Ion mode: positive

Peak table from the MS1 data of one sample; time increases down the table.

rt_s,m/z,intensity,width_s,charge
7,145.931,2.5e1,5,-
9,139.962,1.2e1,5,-
10,114.972,1.3e1,22,-
12,145.961,1.2e1,5,-
12,130.966,4.5e1,3,-
13,158.000,2.5e1,7,-
13,102.019,1.4e1,8,-
13,135.947,1.3e1,8,-
14,143.961,2.5e1,8,-
14,142.966,1.7e1,6,-
16,117.939,2.1e1,7,-
17,128.954,3.9e1,29,-
17,114.976,1.6e1,6,-
18,158.003,2.5e1,6,-
19,118.945,1.6e1,6,-
23,145.934,2.9e1,8,-
23,142.961,1.4e1,15,-
32,158.004,2.0e1,6,-
32,102.020,1.4e1,6,-
32,142.965,1.3e1,6,-
34,117.936,1.8e1,4,-
34,135.947,1.4e1,6,-
35,130.011,1.2e1,5,-
36,186.957,1.7e1,3,-
37,130.971,4.7e1,9,-
37,117.939,2.3e1,18,-
37,143.960,1.7e1,2,-
39,118.943,1.1e1,5,-
40,113.968,4.2e1,6,-
40,145.935,2.5e1,5,-
40,186.952,2.9e1,7,-
42,102.027,1.4e1,4,-
42,726.800,3.3e1,3,-
42,786.744,3.0e1,2,-
42,536.848,2.9e1,2,-
42,272.931,2.7e1,3,-
43,412.895,7.6e1,3,-
43,555.814,6.9e1,4,-
43,701.737,5.9e1,4,-
43,584.841,5.7e1,3,-
43,327.878,4.9e1,3,-
43,451.868,4.5e1,4,-
43,783.753,4.4e1,3,-
43,682.772,4.0e1,3,-
43,387.873,3.8e1,4,-
43,899.702,3.2e1,3,-
43,115.994,3.0e1,4,-
43,559.798,2.8e1,3,-
43,842.751,2.4e1,3,-
43,678.780,2.0e1,3,-
43,685.746,2.0e1,3,-
43,296.928,7.2e1,4,-
43,556.821,6.8e1,3,-
43,754.791,5.9e1,3,-
43,100.030,5.0e1,4,-
43,443.846,4.4e1,3,-
43,152.037,4.1e1,4,-
43,582.847,3.8e1,3,-
43,133.002,3.4e1,4,-
43,130.022,3.3e1,5,-
43,117.949,2.9e1,4,-
43,484.813,2.5e1,4,-
43,110.266,2.1e1,3,-
43,789.718,1.7e1,3,-
43,771.755,1.3e1,3,-
44,141.964,5.7e1,3,-
44,674.764,4.9e1,4,-
44,483.825,4.1e1,3,-
44,123.046,3.6e1,4,-
44,298.921,3.4e1,4,-
44,265.923,2.8e1,3,-
44,110.318,2.8e1,3,-
44,472.787,1.7e1,4,-
44,300.884,4.8e1,4,-
46,474.781,6.8e1,2,-
47,462.735,5.6e1,4,-
48,696.615,7.0e1,3,-
48,770.541,6.2e1,3,-
51,120.067,4.8e1,3,-
51,285.003,4.6e1,3,-
51,176.890,3.1e1,4,-
51,133.061,2.4e1,2,-
51,149.063,7.4e1,4,-
52,203.048,7.2e1,4,-
53,159.048,2.7e1,3,-
55,134.046,6.8e1,7,-
55,193.066,6.0e1,3,-
55,111.047,3.9e1,3,-
55,264.010,7.1e1,7,-
55,576.054,4.6e1,5,-
55,115.044,4.1e1,4,-
55,204.081,3.6e1,4,-
55,900.120,3.1e1,2,-
55,157.013,3.0e1,6,-
56,217.120,5.5e1,2,-
56,112.053,5.2e1,2,-
56,1049.214,4.8e1,3,-
56,109.032,4.4e1,2,-
56,673.119,7.3e1,3,-
56,136.063,6.6e1,2,-
